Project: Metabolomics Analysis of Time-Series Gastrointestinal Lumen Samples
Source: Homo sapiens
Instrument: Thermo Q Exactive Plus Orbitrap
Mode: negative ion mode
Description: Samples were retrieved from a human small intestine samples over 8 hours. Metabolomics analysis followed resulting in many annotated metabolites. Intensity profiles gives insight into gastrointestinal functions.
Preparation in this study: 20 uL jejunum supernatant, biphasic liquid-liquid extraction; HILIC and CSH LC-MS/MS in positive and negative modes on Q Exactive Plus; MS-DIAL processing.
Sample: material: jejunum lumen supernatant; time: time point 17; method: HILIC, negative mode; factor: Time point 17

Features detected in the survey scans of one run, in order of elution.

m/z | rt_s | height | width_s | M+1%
65.013 | 2 | 2.8e5 | 4 | -
119.945 | 3 | 1.5e5 | 2 | -
75.007 | 3 | 8.4e4 | 4 | -
101.932 | 4 | 1.6e5 | 1 | -
85.003 | 4 | 1.0e5 | 5 | -
94.923 | 5 | 2.9e5 | 3 | -
119.945 | 6 | 1.5e5 | 3 | -
134.893 | 6 | 9.6e4 | 3 | -
132.866 | 6 | 4.6e5 | 2 | -
84.007 | 6 | 1.4e5 | 2 | -
65.013 | 6 | 1.9e5 | 1 | -
102.955 | 6 | 1.1e5 | 4 | -
132.866 | 6 | 4.6e5 | 2 | -
102.955 | 7 | 1.1e5 | 1 | -
132.866 | 8 | 4.6e5 | 5 | -
94.923 | 9 | 2.8e5 | 3 | -
119.945 | 9 | 1.6e5 | 1 | -
96.958 | 9 | 1.4e5 | 8 | -
102.955 | 9 | 1.1e5 | 4 | -
85.003 | 9 | 9.3e4 | 6 | -
75.007 | 10 | 8.1e4 | 7 | -
89.023 | 10 | 2.9e5 | 2 | -
98.937 | 10 | 7.3e4 | 3 | -
61.987 | 12 | 6.3e5 | 1 | -
144.922 | 12 | 5.0e5 | 6 | -
119.945 | 12 | 1.5e5 | 1 | -
61.987 | 13 | 6.1e5 | 5 | -
84.007 | 14 | 2.5e5 | 7 | -
85.003 | 14 | 1.0e5 | 1 | -
94.923 | 14 | 3.0e5 | 5 | -
116.024 | 14 | 1.3e5 | 16 | -
89.023 | 14 | 3.2e5 | 5 | -
98.937 | 15 | 7.9e4 | 2 | -
132.866 | 15 | 4.3e5 | 3 | -
134.893 | 15 | 1.2e5 | 3 | -
85.003 | 15 | 1.1e5 | 2 | -
119.945 | 16 | 1.6e5 | 6 | -
75.007 | 16 | 7.4e4 | 1 | -
65.013 | 16 | 2.7e5 | 11 | -
84.007 | 16 | 2.1e5 | 3 | -
132.866 | 16 | 4.5e5 | 1 | -
98.937 | 17 | 7.8e4 | 2 | -
101.932 | 17 | 1.7e5 | 2 | -
102.955 | 18 | 1.1e5 | 3 | -
132.866 | 18 | 4.4e5 | 2 | -
61.987 | 18 | 5.9e5 | 2 | -
112.984 | 19 | 4.7e5 | 2 | -
75.007 | 19 | 7.7e4 | 4 | -
84.007 | 19 | 1.4e5 | 1 | -
112.984 | 20 | 4.8e5 | 6 | -
94.923 | 20 | 2.7e5 | 3 | -
98.937 | 20 | 7.8e4 | 2 | -
85.003 | 21 | 1.1e5 | 3 | -
132.866 | 21 | 4.4e5 | 4 | -
65.013 | 21 | 2.7e5 | 6 | -
84.007 | 21 | 2.0e5 | 9 | -
134.893 | 21 | 1.3e5 | 5 | -
119.945 | 22 | 1.6e5 | 4 | -
101.932 | 22 | 1.9e5 | 2 | -
98.937 | 22 | 7.3e4 | 2 | -
98.937 | 23 | 8.1e4 | 1 | -
61.987 | 24 | 6.3e5 | 6 | -
144.922 | 24 | 4.9e5 | 6 | -
132.866 | 25 | 4.3e5 | 2 | -
89.023 | 25 | 2.4e5 | 2 | -
85.003 | 25 | 9.3e4 | 4 | -
61.987 | 26 | 6.0e5 | 3 | -
94.923 | 26 | 3.1e5 | 8 | -
65.013 | 27 | 2.3e5 | 3 | -
119.945 | 27 | 1.6e5 | 5 | -
134.893 | 27 | 1.2e5 | 6 | -
98.937 | 27 | 8.3e4 | 11 | -
121.028 | 27 | 7.5e4 | 2 | -
144.922 | 27 | 5.1e5 | 3 | -
89.023 | 28 | 3.2e5 | 3 | -
96.958 | 28 | 8.2e4 | 1 | -
144.922 | 28 | 5.1e5 | 5 | -
119.945 | 28 | 1.8e5 | 2 | -
75.007 | 29 | 8.4e4 | 16 | -
132.866 | 29 | 4.2e5 | 4 | -
89.023 | 30 | 3.4e5 | 2 | -
65.013 | 30 | 2.1e5 | 2 | -
112.984 | 30 | 5.1e5 | 9 | -
134.893 | 31 | 1.2e5 | 5 | -
119.945 | 31 | 1.7e5 | 3 | -
102.955 | 31 | 1.1e5 | 13 | -
65.013 | 31 | 2.2e5 | 1 | 5
84.007 | 31 | 2.2e5 | 4 | -
61.987 | 32 | 6.4e5 | 10 | -
89.023 | 33 | 3.0e5 | 3 | -
144.922 | 33 | 5.2e5 | 2 | -
132.866 | 33 | 4.2e5 | 2 | -
102.955 | 33 | 1.2e5 | 6 | -
101.932 | 33 | 2.0e5 | 5 | -
89.023 | 34 | 3.1e5 | 3 | -
84.007 | 35 | 1.7e5 | 1 | 5
98.937 | 35 | 8.4e4 | 2 | -
134.893 | 35 | 1.2e5 | 2 | -
132.866 | 36 | 4.0e5 | 2 | -
84.007 | 36 | 2.3e5 | 6 | -
116.024 | 36 | 1.2e5 | 26 | -
85.003 | 36 | 9.8e4 | 14 | -
65.013 | 36 | 2.6e5 | 2 | -
96.958 | 37 | 1.3e5 | 10 | -
140.984 | 37 | 1.1e5 | 4 | -
121.028 | 37 | 7.4e4 | 7 | -
144.922 | 38 | 5.1e5 | 6 | -
89.023 | 38 | 3.3e5 | 5 | -
119.945 | 38 | 1.6e5 | 3 | -
134.893 | 38 | 1.3e5 | 1 | -
94.923 | 38 | 3.1e5 | 14 | -
101.932 | 38 | 2.0e5 | 1 | -
98.937 | 38 | 8.2e4 | 2 | -
102.955 | 39 | 1.1e5 | 2 | -
132.866 | 39 | 4.1e5 | 3 | -
65.013 | 39 | 2.4e5 | 3 | -
75.007 | 40 | 8.5e4 | 107 | -
98.937 | 41 | 8.1e4 | 3 | -
119.945 | 41 | 1.6e5 | 1 | -
85.003 | 42 | 8.1e4 | 1 | -
112.984 | 42 | 4.9e5 | 6 | -
132.866 | 42 | 3.9e5 | 2 | -
84.007 | 42 | 2.0e5 | 3 | -
134.893 | 42 | 1.3e5 | 6 | -
94.923 | 43 | 2.7e5 | 1 | -
96.958 | 43 | 1.3e5 | 3 | -
112.984 | 44 | 5.2e5 | 4 | -
144.922 | 44 | 5.1e5 | 4 | -
89.023 | 44 | 3.1e5 | 3 | -
61.987 | 45 | 6.3e5 | 22 | -
98.937 | 45 | 8.7e4 | 4 | -
132.866 | 45 | 4.2e5 | 4 | -
102.955 | 46 | 1.1e5 | 4 | -
84.007 | 47 | 1.6e5 | 3 | -
134.893 | 47 | 1.1e5 | 1 | -
101.932 | 47 | 2.1e5 | 4 | -
112.984 | 48 | 4.8e5 | 4 | -
116.927 | 48 | 3.9e5 | 16 | -
89.023 | 48 | 3.1e5 | 3 | -
102.955 | 48 | 1.2e5 | 2 | -
98.937 | 48 | 8.1e4 | 3 | -
118.003 | 48 | 1.1e5 | 1 | 12
141.019 | 49 | 2.3e5 | 2 | 8
118.003 | 49 | 2.5e5 | 1 | 5
96.958 | 49 | 1.3e5 | 5 | -
134.893 | 49 | 1.2e5 | 3 | -
114.008 | 49 | 8.6e4 | 2 | -
109.998 | 49 | 1.1e5 | 1 | -
140.984 | 49 | 1.1e5 | 12 | -
94.923 | 49 | 3.0e5 | 15 | -
84.007 | 49 | 2.3e5 | 5 | -
298.942 | 49 | 1.1e5 | 2 | -
155.035 | 49 | 8.1e4 | 2 | -
116.024 | 50 | 3.6e5 | 2 | 7
101.932 | 50 | 2.0e5 | 5 | -
89.023 | 50 | 3.2e5 | 2 | -
108.985 | 51 | 1.6e5 | 2 | -
102.955 | 51 | 1.2e5 | 4 | -
96.958 | 51 | 9.7e4 | 1 | -
119.945 | 51 | 1.8e5 | 11 | -
117.019 | 51 | 7.9e4 | 3 | -
132.866 | 51 | 4.2e5 | 3 | -
87.002 | 51 | 3.5e5 | 1 | -
86.005 | 51 | 8.4e4 | 1 | -
98.947 | 51 | 6.9e5 | 2 | -
144.922 | 51 | 5.3e5 | 5 | -
100.944 | 51 | 2.3e5 | 1 | -
489.276 | 52 | 5.1e5 | 2 | 31
116.024 | 52 | 1.1e5 | 4 | -
132.018 | 52 | 9.5e4 | 1 | -
94.003 | 52 | 8.8e4 | 2 | -
144.922 | 53 | 5.0e5 | 1 | -
89.023 | 53 | 2.8e5 | 3 | -
112.984 | 53 | 4.6e5 | 3 | -
132.019 | 53 | 3.7e5 | 1 | 7
84.007 | 53 | 1.9e5 | 1 | -
102.955 | 53 | 1.1e5 | 7 | -
203.000 | 54 | 1.1e5 | 1 | -
112.984 | 54 | 4.6e5 | 1 | -
119.945 | 54 | 1.4e5 | 5 | -
273.006 | 54 | 9.5e4 | 2 | 11
301.997 | 54 | 2.6e5 | 3 | 8
259.027 | 54 | 1.7e5 | 2 | 13
84.007 | 54 | 2.0e5 | 4 | -
98.954 | 55 | 3.4e5 | 2 | -
245.011 | 55 | 1.6e5 | 3 | 8
98.937 | 55 | 8.2e4 | 5 | -
277.020 | 56 | 2.1e5 | 2 | 11
112.984 | 56 | 4.7e5 | 2 | -
101.932 | 56 | 2.3e5 | 4 | -
229.016 | 56 | 1.4e5 | 2 | 10
233.011 | 56 | 7.6e4 | 2 | -
132.866 | 57 | 4.8e5 | 5 | -
144.922 | 57 | 5.4e5 | 5 | -
89.023 | 57 | 3.2e5 | 5 | -
261.006 | 57 | 1.4e5 | 2 | 11
119.023 | 57 | 1.1e5 | 2 | -
287.058 | 57 | 2.9e5 | 2 | 14
273.006 | 57 | 9.2e4 | 2 | 11
423.001 | 57 | 7.6e4 | 2 | -
